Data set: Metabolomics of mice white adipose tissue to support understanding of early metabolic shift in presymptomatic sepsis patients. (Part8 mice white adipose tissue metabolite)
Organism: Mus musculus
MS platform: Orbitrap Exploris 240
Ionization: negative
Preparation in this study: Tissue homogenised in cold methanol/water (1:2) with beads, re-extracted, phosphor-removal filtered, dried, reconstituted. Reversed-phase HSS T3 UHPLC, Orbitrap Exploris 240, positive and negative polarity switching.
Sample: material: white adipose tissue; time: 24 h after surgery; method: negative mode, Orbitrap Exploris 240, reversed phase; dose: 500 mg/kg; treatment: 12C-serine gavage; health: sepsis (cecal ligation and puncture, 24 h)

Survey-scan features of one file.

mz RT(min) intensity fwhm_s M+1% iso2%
199.887 7.81 5.4e4 67 - -
517.780 7.81 3.6e4 33 - -
189.940 7.81 2.7e4 30 - -
686.752 7.82 1.0e5 80 - -
756.741 7.82 3.5e4 28 - -
214.926 7.82 3.4e4 32 - -
217.872 7.82 2.8e4 5 - -
365.922 7.83 1.3e5 3 - -
355.029 7.83 1.3e5 3 - -
447.980 7.83 1.2e5 3 - -
542.822 7.83 1.0e5 77 - -
377.947 7.83 9.9e4 3 - -
484.915 7.83 8.1e4 3 - -
669.749 7.83 4.3e4 12 - -
766.695 7.83 3.8e4 18 - -
309.857 7.83 3.8e4 37 - -
106.944 7.83 3.6e4 38 - -
256.921 7.83 3.5e4 30 - -
398.887 7.83 3.4e4 34 - -
519.779 7.83 2.9e4 80 - -
256.867 7.83 2.8e4 13 - -
141.868 7.83 2.7e4 9 - -
318.872 7.84 3.8e4 26 - -
346.864 7.84 3.7e4 44 - -
474.193 7.84 3.4e4 16 - -
302.874 7.84 2.8e4 10 - -
316.948 7.85 1.0e5 89 - -
229.145 7.85 9.0e4 3 - -
676.797 7.85 8.4e4 66 - -
324.835 7.85 5.7e4 62 - -
598.854 7.85 5.2e4 8 - -
520.910 7.85 4.2e4 22 - -
297.925 7.85 3.8e4 22 - -
744.784 7.85 3.7e4 32 - -
174.865 7.85 3.6e4 6 - -
179.903 7.85 3.0e4 9 - -
679.705 7.85 2.7e4 9 - -
129.976 7.86 1.1e5 126 - -
371.901 7.86 9.3e4 70 - -
411.881 7.86 6.1e4 24 - -
530.867 7.86 5.9e4 59 - -
362.941 7.86 5.2e4 67 - -
178.904 7.86 4.2e4 18 - -
497.849 7.86 4.1e4 14 - -
324.908 7.86 3.9e4 56 - -
390.872 7.86 3.6e4 53 - -
654.805 7.86 3.1e4 5 - -
294.880 7.87 4.3e4 22 - -
608.810 7.89 1.2e5 84 - -
343.893 7.89 3.4e4 70 - -
793.691 7.89 3.0e4 7 - -
119.033 7.89 2.7e4 7 - -
328.904 7.90 8.3e4 83 - -
102.934 7.90 7.0e4 6 - -
426.829 7.90 5.0e4 36 - -
778.710 7.90 3.1e4 6 - -
420.251 7.91 1.2e5 3 - -
315.181 7.91 8.0e4 3 - -
414.851 7.91 3.5e4 10 - -
266.896 7.91 3.3e4 13 - -
121.923 7.91 3.0e4 8 - -
100.953 7.91 2.9e4 7 - -
471.837 7.92 6.8e4 66 - -
660.824 7.92 5.2e4 11 - -
184.890 7.92 4.6e4 25 - -
341.179 7.92 3.7e4 3 - -
468.817 7.92 3.0e4 7 - -
192.890 7.92 2.9e4 18 - -
206.855 7.93 5.0e4 30 - -
338.873 7.93 3.1e4 3 - -
87.925 7.93 3.0e4 25 - -
223.901 7.94 1.0e5 23 - -
131.944 7.94 4.3e4 33 - -
342.854 7.94 3.4e4 41 - -
507.876 7.94 3.2e4 40 - -
511.828 7.95 5.2e4 11 - -
624.755 7.95 4.2e4 68 - -
505.801 7.95 4.1e4 11 - -
248.922 7.95 3.6e4 24 - -
283.856 7.95 3.5e4 8 - -
672.780 7.95 3.2e4 20 - -
386.859 7.95 3.2e4 5 - -
102.933 7.96 6.5e4 5 - -
724.702 7.96 5.6e4 55 - -
480.811 7.96 3.6e4 47 - -
418.041 7.97 9.9e4 3 - -
239.068 7.97 9.8e4 4 - -
223.134 7.97 8.7e4 3 - -
219.951 7.97 8.1e4 5 - -
430.066 7.97 6.4e4 3 - -
180.067 7.97 6.4e4 3 - -
211.134 7.97 6.2e4 3 - -
175.962 7.97 4.8e4 23 - -
147.942 7.97 3.8e4 30 - -
312.172 7.97 3.7e4 24 - -
494.815 7.97 3.0e4 15 - -
591.762 7.97 3.0e4 5 - -
392.893 7.97 2.7e4 5 - -
860.677 7.98 3.1e4 9 - -
157.863 7.98 2.7e4 18 - -
754.740 7.99 6.6e4 20 - -
191.932 7.99 5.4e4 10 - -
477.778 7.99 3.6e4 16 - -
403.850 7.99 3.2e4 44 - -
306.908 7.99 3.0e4 15 - -
620.764 8.01 1.2e5 80 - -
396.891 8.01 8.6e4 81 - -
511.793 8.01 6.5e4 62 - -
435.206 8.01 6.5e4 4 - -
622.761 8.01 5.8e4 53 - -
147.947 8.01 4.2e4 36 - -
576.862 8.01 4.1e4 56 - -
126.905 8.01 4.0e4 22 - -
611.718 8.01 3.8e4 5 - -
355.849 8.01 3.6e4 11 - -
626.704 8.01 3.6e4 9 - -
582.881 8.01 3.3e4 9 - -
215.862 8.01 3.3e4 30 - -
256.868 8.01 3.2e4 7 - -
616.767 8.01 3.1e4 14 - -
195.139 8.02 8.6e4 3 - -
156.895 8.02 4.8e4 59 - -
416.076 8.02 4.6e4 3 - -
260.917 8.02 4.4e4 38 - -
158.939 8.02 4.0e4 30 - -
406.862 8.02 3.5e4 34 - -
690.693 8.02 3.1e4 11 - -
544.818 8.03 5.2e4 12 - -
327.906 8.03 4.0e4 34 - -
204.897 8.03 3.6e4 24 - -
756.741 8.03 3.6e4 30 - -
233.890 8.03 2.8e4 12 - -
473.996 8.04 1.3e5 6 30 -
463.967 8.04 6.0e4 6 - -
446.906 8.04 5.7e4 59 - -
437.222 8.04 3.3e4 4 - -
194.082 8.05 7.1e4 3 - -
159.008 8.05 3.3e4 7 - -
187.842 8.05 2.9e4 7 - -
417.849 8.05 2.9e4 18 - -
243.160 8.06 1.4e5 3 - -
511.818 8.06 3.2e4 4 - -
187.098 8.06 3.1e4 7 - -
462.805 8.07 1.1e5 110 - -
223.901 8.07 1.1e5 6 - -
487.994 8.07 5.8e4 4 - -
349.903 8.07 4.6e4 74 - -
508.874 8.07 4.6e4 61 - -
492.195 8.07 4.5e4 9 - -
330.899 8.07 3.8e4 17 - -
227.901 8.08 3.8e4 66 - -
186.113 8.08 3.5e4 5 - -
601.323 8.09 9.3e4 3 - -
146.931 8.09 6.1e4 47 - -
610.810 8.09 5.3e4 49 - -
209.919 8.09 4.2e4 6 - -
532.789 8.09 4.0e4 7 - -
338.873 8.09 3.4e4 47 - -
174.865 8.09 3.4e4 13 - -
117.000 8.09 3.2e4 5 - -
130.984 8.09 3.1e4 50 - -
121.904 8.11 8.8e4 7 - -
200.859 8.11 7.6e4 3 - -
241.914 8.11 6.3e4 6 - -
511.828 8.11 5.1e4 3 - -
127.942 8.11 4.5e4 8 - -
114.949 8.11 4.0e4 9 - -
288.937 8.11 3.3e4 5 - -
344.038 8.12 1.4e5 3 - -
362.049 8.12 1.2e5 3 - -
420.841 8.12 1.1e5 71 - -
382.012 8.12 1.1e5 3 - -
336.026 8.12 1.1e5 3 - -
227.165 8.12 1.0e5 4 - -
533.774 8.12 9.1e4 80 - -
369.986 8.12 7.9e4 3 - -
622.707 8.12 6.1e4 51 - -
517.779 8.12 3.6e4 32 - -
162.934 8.12 3.3e4 18 - -
488.808 8.12 2.9e4 30 - -
188.933 8.13 1.2e5 90 - -
394.085 8.13 7.2e4 3 - -
688.752 8.13 6.4e4 80 - -
489.825 8.13 5.6e4 27 - -
404.113 8.13 5.5e4 3 - -
524.775 8.13 5.0e4 71 - -
338.023 8.13 4.9e4 3 - -
505.801 8.13 4.8e4 12 - -
452.923 8.13 4.3e4 78 - -
384.056 8.13 4.1e4 3 - -
263.866 8.13 3.3e4 51 - -
679.705 8.13 2.9e4 4 - -
457.311 8.14 1.2e5 3 - -
556.228 8.14 7.7e4 3 - -
484.834 8.14 5.0e4 60 - -
325.907 8.14 4.6e4 71 - -
224.909 8.14 3.8e4 39 - -
690.749 8.14 3.8e4 50 - -
160.976 8.14 3.7e4 72 - -
171.947 8.14 3.2e4 15 - -
302.874 8.14 3.0e4 7 - -
602.765 8.14 2.9e4 7 - -
203.074 8.14 2.7e4 8 - -
312.851 8.15 8.2e4 60 - -
271.893 8.15 7.9e4 59 - -
474.192 8.15 2.9e4 13 - -
173.909 8.16 9.6e4 56 - -
275.906 8.16 7.4e4 75 - -
102.934 8.16 7.3e4 9 - -
375.843 8.16 5.7e4 63 - -
89.941 8.16 3.8e4 5 - -
189.940 8.16 2.7e4 11 - -
465.787 8.17 6.4e4 42 - -
250.884 8.17 5.0e4 47 - -
548.798 8.17 5.0e4 69 - -
251.938 8.17 3.9e4 33 - -
834.683 8.17 2.8e4 3 - -
166.994 8.17 2.7e4 5 - -
484.790 8.18 9.3e4 77 - -
219.950 8.18 7.6e4 11 - -
601.762 8.19 8.0e4 62 - -
198.932 8.19 5.0e4 55 - -
294.869 8.19 4.5e4 65 - -
159.008 8.19 3.3e4 15 - -
483.793 8.19 3.1e4 6 - -
262.858 8.19 2.7e4 7 - -
334.864 8.20 1.3e5 76 - -
295.137 8.20 4.8e4 5 - -
744.784 8.20 3.6e4 38 - -
149.004 8.20 3.2e4 16 - -
218.952 8.20 3.1e4 3 - -
747.692 8.21 5.7e4 46 - -
432.065 8.21 3.6e4 3 - -
306.908 8.21 3.1e4 7 - -
130.984 8.21 2.9e4 22 - -
292.869 8.23 5.6e4 71 - -
608.736 8.23 4.1e4 16 - -
630.719 8.23 2.9e4 5 - -
288.937 8.23 2.9e4 5 - -
353.849 8.24 5.5e4 42 - -
206.855 8.24 5.3e4 17 - -
256.921 8.24 4.3e4 13 - -
515.823 8.24 3.3e4 16 - -
320.833 8.24 3.0e4 3 - -
134.047 8.24 2.8e4 3 - -
514.893 8.25 6.0e4 63 - -
237.931 8.25 5.4e4 45 - -
738.767 8.25 5.2e4 26 - -
530.792 8.25 4.8e4 67 - -
355.850 8.25 3.3e4 14 - -
330.827 8.25 3.2e4 7 - -
219.863 8.26 1.5e5 62 - -
91.912 8.26 1.3e5 63 - -
163.847 8.26 1.3e5 44 - -
378.918 8.26 1.1e5 61 - -
163.897 8.26 1.0e5 4 - -
99.926 8.26 1.0e5 64 - -
792.690 8.26 1.0e5 80 36 -
190.934 8.26 6.4e4 29 - -
302.912 8.26 5.5e4 62 - -
165.844 8.26 4.6e4 55 - -
127.942 8.26 4.5e4 14 - -
216.870 8.26 4.4e4 20 - -
104.929 8.26 4.3e4 63 - -
106.944 8.26 4.1e4 33 - -
174.951 8.26 3.8e4 38 - -
678.797 8.26 3.6e4 22 - -
141.936 8.26 3.2e4 7 - -
146.884 8.26 2.9e4 7 - -
527.808 8.26 2.7e4 5 - -
165.894 8.26 2.7e4 5 - -
192.929 8.27 1.4e5 84 - -
131.952 8.27 8.9e4 56 - -
180.906 8.27 7.7e4 53 - -
158.939 8.27 4.2e4 41 - -
271.874 8.27 3.2e4 5 - -
525.989 8.28 1.3e5 3 - -
444.022 8.28 8.8e4 3 - -
325.833 8.28 7.8e4 72 - -
437.944 8.28 6.6e4 3 - -
445.977 8.28 5.9e4 3 - -
617.767 8.28 4.5e4 53 - -
496.790 8.28 4.3e4 53 - -
657.749 8.28 4.1e4 75 - -
598.780 8.28 3.8e4 14 - -
507.876 8.28 3.7e4 25 - -
102.957 8.28 3.3e4 14 - -
75.009 8.28 2.7e4 6 - -
458.862 8.29 4.0e4 64 - -
526.774 8.29 3.4e4 6 - -
185.845 8.30 1.3e5 60 - -
190.888 8.30 6.5e4 47 - -
474.781 8.30 4.6e4 62 - -
102.934 8.31 7.5e4 10 - -
219.951 8.32 8.5e4 11 - -
339.807 8.32 6.0e4 47 - -
147.939 8.32 4.3e4 63 - -
604.792 8.32 4.1e4 57 - -
174.865 8.32 3.2e4 9 - -
630.764 8.32 3.2e4 3 - -
275.880 8.32 3.1e4 9 - -
306.908 8.32 2.9e4 6 - -
611.717 8.32 2.9e4 17 - -
297.827 8.34 8.4e4 74 - -
226.966 8.34 7.7e4 90 - -
440.886 8.34 6.7e4 57 - -
161.894 8.34 6.6e4 54 - -
146.935 8.34 5.3e4 74 - -
398.887 8.34 4.6e4 24 - -
778.711 8.34 3.4e4 20 - -
204.897 8.34 3.3e4 27 - -
288.936 8.34 3.2e4 5 - -
214.926 8.34 3.1e4 19 - -
410.865 8.34 2.8e4 7 - -
187.098 8.34 2.7e4 10 - -
456.861 8.35 1.4e5 60 - -
482.790 8.35 1.4e5 76 - -
189.858 8.35 7.2e4 20 - -
534.781 8.35 6.7e4 14 - -
204.018 8.35 5.5e4 44 - -
209.919 8.35 4.3e4 11 - -
624.707 8.35 4.1e4 81 - -
171.886 8.35 4.0e4 63 - -
488.808 8.35 3.8e4 14 - -
690.750 8.35 3.7e4 16 - -
314.848 8.35 3.1e4 5 - -
152.978 8.35 3.0e4 9 - -
175.910 8.36 6.1e4 63 - -
171.879 8.36 4.8e4 49 - -
276.896 8.36 3.4e4 12 - -
141.868 8.36 3.1e4 11 - -
205.014 8.37 7.0e4 57 - -
172.909 8.37 6.1e4 49 - -
439.888 8.37 5.9e4 84 - -
210.867 8.37 5.7e4 40 - -
486.786 8.37 4.8e4 66 - -
189.889 8.37 3.6e4 7 - -
221.842 8.37 3.6e4 49 - -
392.894 8.37 3.5e4 9 - -
538.826 8.37 3.4e4 65 - -
860.678 8.37 3.4e4 8 - -
557.813 8.37 3.4e4 6 - -
186.888 8.37 2.7e4 8 - -
337.861 8.38 1.2e5 32 - -
524.849 8.38 1.1e5 58 - -
195.874 8.38 9.1e4 61 - -
224.909 8.38 4.4e4 32 - -
143.932 8.38 4.4e4 64 - -
117.000 8.38 3.7e4 15 - -
87.925 8.38 3.6e4 4 - -
185.875 8.38 2.9e4 5 - -
666.841 8.38 2.9e4 7 - -
240.855 8.39 3.5e4 12 - -
305.910 8.39 3.4e4 7 - -
403.849 8.39 2.7e4 13 - -
388.874 8.40 1.3e5 74 - -
223.901 8.40 1.2e5 17 - -
602.792 8.40 9.9e4 57 - -
386.859 8.40 3.5e4 7 - -
654.805 8.40 3.5e4 38 - -
582.881 8.40 3.4e4 11 - -
265.877 8.40 3.2e4 6 - -
594.838 8.41 3.7e4 13 - -
164.895 8.41 3.3e4 5 - -
189.940 8.41 3.3e4 7 - -
166.994 8.41 3.1e4 3 - -
316.875 8.42 7.9e4 109 - -
155.897 8.42 5.3e4 67 - -
257.920 8.42 4.3e4 74 - -
214.880 8.42 3.9e4 32 - -
519.779 8.42 3.2e4 28 - -
483.792 8.42 3.0e4 9 - -
525.771 8.42 3.0e4 8 - -
174.908 8.43 9.8e4 62 - -
219.950 8.43 8.5e4 4 - -
158.893 8.43 3.9e4 20 - -
123.878 8.45 1.2e5 54 - -
271.929 8.45 8.5e4 78 - -
242.887 8.45 7.7e4 47 - -
183.856 8.45 7.2e4 8 - -
529.802 8.45 7.0e4 62 - -
174.926 8.45 5.5e4 10 - -
446.161 8.45 5.3e4 62 - -
163.978 8.45 4.2e4 44 - -
498.785 8.45 4.2e4 55 - -
285.853 8.45 4.0e4 7 - -
284.878 8.45 3.9e4 42 - -
126.874 8.45 3.9e4 61 - -
410.812 8.45 3.8e4 85 - -
330.899 8.45 3.4e4 13 - -
673.742 8.45 3.3e4 7 - -
202.929 8.45 3.0e4 7 - -
136.906 8.45 2.7e4 44 - -
238.937 8.46 1.1e5 57 - -
593.796 8.46 5.2e4 45 - -
141.913 8.46 4.9e4 52 - -
295.882 8.46 4.6e4 43 - -
602.765 8.46 3.3e4 22 - -
218.952 8.46 3.2e4 20 - -
679.705 8.46 3.0e4 4 - -
